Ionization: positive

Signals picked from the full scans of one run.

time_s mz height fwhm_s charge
876 115.969 2.8e1 4 -
877 564.557 1.9e1 6 -
877 468.461 1.4e1 6 -
877 546.519 1.1e1 5 -
878 604.591 1.4e1 6 -
878 590.571 1.3e1 4 -
878 542.192 1.1e1 3 -
878 578.201 1.0e1 9 -
879 312.266 1.7e1 5 -
879 506.270 1.4e1 3 -
879 592.583 1.3e1 5 -
879 676.680 1.1e1 7 -
879 256.915 1.0e1 5 -
879 186.981 3.0e1 8 -
880 654.344 2.0e1 4 -
880 158.971 1.6e1 4 -
880 648.649 1.4e1 12 -
880 290.620 1.2e1 6 -
880 115.968 3.1e1 6 -
880 620.628 1.4e1 4 -
880 660.648 1.1e1 6 -
881 538.549 1.7e1 3 -
881 578.568 1.6e1 10 -
881 449.265 1.5e1 6 -
881 241.887 1.4e1 3 -
881 618.592 1.1e1 6 -
881 632.615 1.1e1 5 -
881 732.446 3.3e1 5 -
881 541.194 3.2e1 4 -
881 580.589 1.7e1 4 -
881 521.238 1.0e1 8 -
882 726.484 4.4e1 9 1
882 383.191 2.2e1 4 -
882 536.520 1.6e1 4 -
882 630.606 1.0e1 5 -
882 726.495 3.4e1 7 1
883 466.268 5.5e1 18 -
883 540.194 1.9e1 5 -
883 602.575 1.3e1 9 -
883 549.503 1.1e1 4 -
883 544.490 1.1e1 7 -
884 270.098 5.1e1 12 -
884 541.203 3.2e1 5 -
885 478.452 1.1e1 10 -
885 141.988 4.6e1 4 -
885 186.986 3.0e1 4 -
885 483.283 2.6e1 6 -
885 142.999 2.3e1 8 -
885 508.496 1.6e1 6 -
885 548.525 1.6e1 4 -
885 481.469 1.0e1 5 -
886 284.916 2.9e1 8 -
886 588.545 1.6e1 5 1
886 577.554 1.3e1 4 -
886 270.595 1.1e1 4 -
886 598.629 1.1e1 5 -
886 112.519 4.2e1 15 -
886 646.631 1.5e1 5 -
886 778.545 1.5e1 4 -
886 685.123 1.4e1 2 -
887 311.267 5.3e1 7 -
887 145.956 2.6e1 4 -
887 1083.902 1.7e1 4 -
887 467.274 1.7e1 5 -
887 546.522 1.2e1 5 -
887 637.301 1.1e1 5 -
887 492.472 1.0e1 4 -
888 290.618 1.5e1 4 -
888 542.213 1.0e1 5 -
888 101.075 3.3e1 10 -
888 101.015 1.4e1 4 -
888 664.671 1.3e1 4 -
889 538.542 2.0e1 4 -
889 620.616 1.7e1 7 -
889 537.206 1.4e1 5 -
889 523.523 1.1e1 5 -
889 455.228 1.0e1 5 -
889 578.190 1.0e1 4 -
889 284.912 2.3e1 5 -
890 186.985 3.5e1 5 -
890 543.197 1.4e1 6 -
890 658.638 1.4e1 9 -
890 560.518 2.1e1 9 1
890 578.576 1.8e1 4 -
890 456.454 1.2e1 4 -
890 114.016 1.2e1 6 -
890 146.985 1.0e1 9 -
891 485.295 1.3e1 4 -
891 429.324 1.0e1 3 -
892 182.966 3.9e1 5 -
892 518.479 1.9e1 7 -
892 617.593 1.1e1 4 -
892 542.556 1.1e1 4 -
892 606.598 2.5e1 3 -
892 165.993 2.2e1 4 -
892 538.533 1.9e1 6 -
893 578.568 2.6e1 6 -
893 508.493 2.5e1 18 -
893 552.558 2.4e1 12 -
893 592.575 2.0e1 5 -
893 156.999 1.0e1 4 -
893 482.473 2.1e1 15 -
893 566.565 2.0e1 3 -
894 144.990 2.3e1 5 -
894 599.421 1.8e1 4 -
894 532.504 1.5e1 6 -
894 551.538 1.2e1 7 -
894 483.281 1.0e1 3 -
894 495.482 1.1e1 4 -
895 223.993 2.8e1 16 -
895 494.476 2.0e1 11 -
895 480.455 2.0e1 3 -
895 624.636 1.7e1 5 -
895 509.497 1.4e1 3 -
895 244.893 2.0e1 3 -
895 466.445 1.6e1 5 -
895 156.994 1.6e1 4 -
895 558.513 1.2e1 6 -
895 523.503 1.2e1 12 -
896 101.076 3.1e1 5 -
896 608.609 2.5e1 7 -
896 241.890 2.4e1 5 -
896 453.785 2.4e1 5 -
896 548.520 2.0e1 6 -
896 622.628 1.9e1 12 -
896 588.546 1.8e1 4 -
896 643.124 1.2e1 6 -
896 336.315 1.1e1 5 -
897 101.510 1.8e1 9 -
897 468.457 2.0e1 5 -
897 622.642 1.6e1 4 -
897 580.218 1.1e1 4 -
898 186.985 4.6e1 5 -
898 594.611 2.4e1 5 -
898 596.618 2.2e1 4 -
898 543.214 2.0e1 8 -
898 492.457 1.4e1 7 -
899 144.982 3.3e1 4 -
899 604.590 1.9e1 4 -
899 357.270 1.4e1 4 -
899 282.290 1.0e1 5 -
899 526.541 2.5e1 10 -
899 449.275 2.0e1 5 -
899 590.555 1.9e1 7 -
899 512.526 1.7e1 6 -
899 664.663 1.5e1 4 -
899 182.197 1.4e1 4 -
899 570.597 1.3e1 5 -
899 185.993 1.0e1 4 -
899 468.269 1.0e1 3 -
899 581.598 1.0e1 4 -
900 142.994 3.1e1 16 -
900 606.601 2.8e1 7 -
900 564.550 2.7e1 5 -
900 480.451 1.7e1 5 -
900 186.989 4.4e1 10 -
900 167.990 1.6e1 5 -
900 137.970 1.5e1 6 -
900 380.347 1.1e1 2 -
901 284.918 4.6e1 19 -
901 634.637 2.5e1 6 -
901 594.601 2.2e1 6 -
901 641.139 1.7e1 2 -
901 563.549 1.6e1 5 -
901 124.969 1.1e1 6 -
901 576.551 2.6e1 7 -
901 302.980 2.3e1 6 -
901 582.608 1.7e1 3 -
901 537.529 1.7e1 3 -
902 138.982 2.7e1 10 -
902 591.579 1.6e1 4 -
902 156.994 1.4e1 5 -
902 158.962 1.2e1 3 -
902 566.576 2.3e1 10 -
902 494.821 2.1e1 3 -
902 674.671 1.2e1 4 -
902 625.650 1.1e1 4 -
903 223.996 3.7e1 2 -
903 494.469 1.9e1 9 -
903 593.593 1.9e1 6 -
903 286.915 1.8e1 4 -
903 611.660 1.5e1 6 -
903 542.209 1.3e1 4 -
903 927.235 1.1e1 5 -
903 520.492 2.6e1 12 -
903 496.496 2.2e1 6 -
903 447.250 2.2e1 4 -
903 546.519 1.9e1 3 -
903 183.968 1.9e1 4 -
903 579.578 1.6e1 12 -
903 676.689 1.5e1 3 -
903 565.555 1.3e1 7 -
903 551.546 1.3e1 3 -
903 101.968 1.3e1 14 -
903 687.132 1.1e1 5 -
903 773.509 1.1e1 5 -
904 638.651 2.3e1 7 -
904 113.970 2.1e1 7 -
904 604.587 1.8e1 3 -
904 679.678 1.2e1 5 -
904 735.469 3.0e1 4 1
904 522.503 2.9e1 9 -
904 564.563 2.5e1 4 -
904 630.599 2.4e1 4 -
904 498.503 2.3e1 12 -
904 610.644 1.8e1 5 -
904 185.986 1.2e1 4 -
905 101.508 2.7e1 7 -
905 554.578 2.5e1 7 -
905 618.605 2.3e1 3 -
905 588.546 2.1e1 9 -
905 480.461 2.0e1 4 -
905 449.265 1.9e1 5 -
905 633.613 1.6e1 9 -
905 102.509 1.4e1 19 -
905 165.994 4.7e1 11 -
905 110.021 3.5e1 29 -
905 664.695 1.5e1 5 -
905 605.583 1.4e1 4 -
905 713.499 1.1e1 4 -
905 399.318 1.0e1 6 -
906 552.556 3.1e1 7 1
906 650.672 2.5e1 6 -
906 636.648 2.0e1 9 -
906 534.513 3.3e1 10 -
906 485.292 2.8e1 7 -
906 975.585 2.3e1 4 -
906 506.464 2.0e1 5 -
906 572.501 1.9e1 7 -
906 539.201 1.9e1 7 -
906 137.971 1.4e1 5 -
906 575.537 1.3e1 3 -
907 622.620 2.7e1 7 -
907 649.655 2.1e1 10 -
907 313.915 1.9e1 7 -
907 101.073 5.1e1 12 -
907 245.887 4.6e1 3 -
907 101.509 4.1e1 22 -
907 101.011 3.6e1 38 -
907 543.214 2.5e1 9 -
907 546.502 2.2e1 4 -
907 581.578 2.1e1 3 -
907 182.195 1.8e1 6 -
907 580.217 1.7e1 6 -
907 478.451 1.3e1 5 -
907 970.595 1.2e1 4 -
908 541.211 5.0e1 24 -
908 453.787 3.5e1 4 -
908 606.613 2.6e1 6 -
908 715.212 1.6e1 7 1
908 142.993 4.1e1 10 -
908 100.961 2.6e1 20 -
908 494.814 2.1e1 9 -
908 468.454 1.5e1 6 -
908 647.629 1.1e1 6 -
909 223.994 3.6e1 4 -
909 630.609 2.4e1 5 -
909 614.553 1.6e1 3 -
909 101.972 1.3e1 6 -
909 470.477 1.3e1 7 -
909 548.518 3.1e1 10 -
909 313.910 2.4e1 10 -
909 690.674 1.9e1 2 -
909 547.505 1.7e1 7 -
909 595.605 1.6e1 8 -
909 567.582 1.3e1 4 -
910 536.522 3.8e1 14 -
910 286.913 2.8e1 4 -
910 592.590 2.7e1 9 -
910 112.090 2.1e1 2 -
910 565.549 1.7e1 5 -
910 539.208 1.5e1 4 -
910 541.571 1.1e1 4 -
910 618.440 1.2e1 4 -
911 125.976 1.7e1 8 -
911 158.965 1.3e1 4 -
911 490.444 1.2e1 6 -
911 645.612 1.1e1 3 -
911 117.964 2.8e1 15 -
911 146.984 2.7e1 10 -
911 156.997 2.6e1 14 -
911 485.293 2.4e1 7 -
911 610.619 2.3e1 6 -
911 509.499 1.6e1 5 -
911 587.533 1.3e1 5 -
911 183.969 1.2e1 5 -
912 552.541 2.8e1 6 -
912 618.606 2.6e1 8 -
912 702.699 2.1e1 4 -
912 633.423 1.9e1 4 -
912 480.468 1.2e1 5 -
912 380.342 1.2e1 6 -
912 569.587 1.1e1 4 -
912 629.601 1.1e1 4 -
912 536.529 3.9e1 4 -
912 586.537 2.4e1 5 -
912 535.512 2.0e1 6 -
912 484.493 2.0e1 6 -
912 607.601 2.0e1 8 -
912 302.980 1.8e1 3 -
912 621.631 1.7e1 6 -
912 357.262 1.0e1 3 -
913 165.995 5.1e1 12 -
913 145.957 4.4e1 3 -
913 540.547 2.9e1 9 -
913 567.571 2.6e1 7 -
913 660.639 2.5e1 13 -
913 103.958 1.9e1 15 -
913 611.647 1.2e1 5 -
913 566.567 3.5e1 5 -
913 520.491 2.5e1 4 -
913 553.560 2.4e1 4 -
913 630.599 2.2e1 8 -
913 508.278 2.2e1 7 -
913 113.971 2.1e1 11 -
913 650.664 1.9e1 4 -
913 561.529 1.7e1 6 -
913 492.461 1.4e1 5 -
914 588.556 2.6e1 7 -
914 338.351 2.6e1 6 -
914 674.661 2.1e1 11 -
914 591.266 5.1e1 4 -
914 522.508 3.5e1 9 -
914 114.018 3.5e1 19 -
914 596.603 3.0e1 3 -
914 508.491 2.9e1 13 -
914 554.564 2.9e1 11 -
914 241.895 2.1e1 6 -
914 494.818 2.1e1 5 -
914 113.966 1.8e1 8 -
914 137.967 1.8e1 8 -
914 680.695 1.7e1 8 -
914 715.696 1.1e1 6 -
914 472.491 1.0e1 9 -
915 829.516 2.9e1 6 -
915 646.620 2.4e1 6 -
915 113.518 1.7e1 15 -
915 682.642 1.7e1 2 -
915 687.649 1.2e1 4 -
915 223.993 5.0e1 6 -
915 453.788 3.8e1 7 -
915 604.586 3.1e1 14 -
915 662.657 2.7e1 18 1
915 539.545 2.0e1 5 -
915 413.280 1.3e1 4 -
915 631.597 1.0e1 3 -
916 574.539 3.1e1 24 -
916 566.560 2.6e1 5 -
916 652.660 2.1e1 4 -
916 581.598 1.9e1 4 -
916 158.962 1.6e1 6 -
916 111.280 1.5e1 10 -
916 635.655 1.3e1 5 -
916 668.610 1.2e1 6 -
916 201.983 1.2e1 5 -
916 158.994 1.2e1 3 -
916 589.244 5.1e1 6 1
916 145.959 4.6e1 17 -
916 576.550 3.5e1 6 -
916 608.626 3.2e1 3 1
916 138.982 3.1e1 7 -
916 482.478 2.4e1 11 -
916 468.454 1.5e1 4 -
916 521.478 1.2e1 5 -
917 564.559 3.8e1 5 -
917 498.513 2.4e1 4 -
917 549.519 2.4e1 3 -
917 509.483 2.1e1 6 -
917 101.966 1.8e1 8 -
917 112.088 1.4e1 6 -
917 245.884 5.0e1 10 -
917 592.589 4.1e1 9 -
917 142.998 3.7e1 5 -
917 620.612 3.6e1 7 -
917 580.590 3.2e1 4 -
917 540.558 3.1e1 6 -
917 535.515 1.7e1 3 -
917 688.675 1.4e1 2 -
917 154.975 1.1e1 5 -
917 443.350 1.0e1 4 -
918 594.599 3.7e1 15 -
918 650.673 2.9e1 5 -
918 596.611 2.6e1 5 -
918 532.487 2.4e1 6 -
918 518.478 1.5e1 9 -
918 639.155 1.1e1 4 -
918 577.549 2.2e1 5 -
918 579.571 1.8e1 3 -
918 651.663 1.5e1 5 -
918 464.421 1.2e1 4 -
919 575.121 3.3e1 5 -
919 576.117 2.8e1 4 -
919 561.523 2.3e1 4 -
919 113.521 2.2e1 7 -
919 313.914 1.9e1 3 -
919 124.965 1.4e1 9 -
919 555.181 4.5e1 4 -
919 441.321 4.1e1 4 -
919 552.548 4.1e1 8 -
919 592.279 3.1e1 4 -
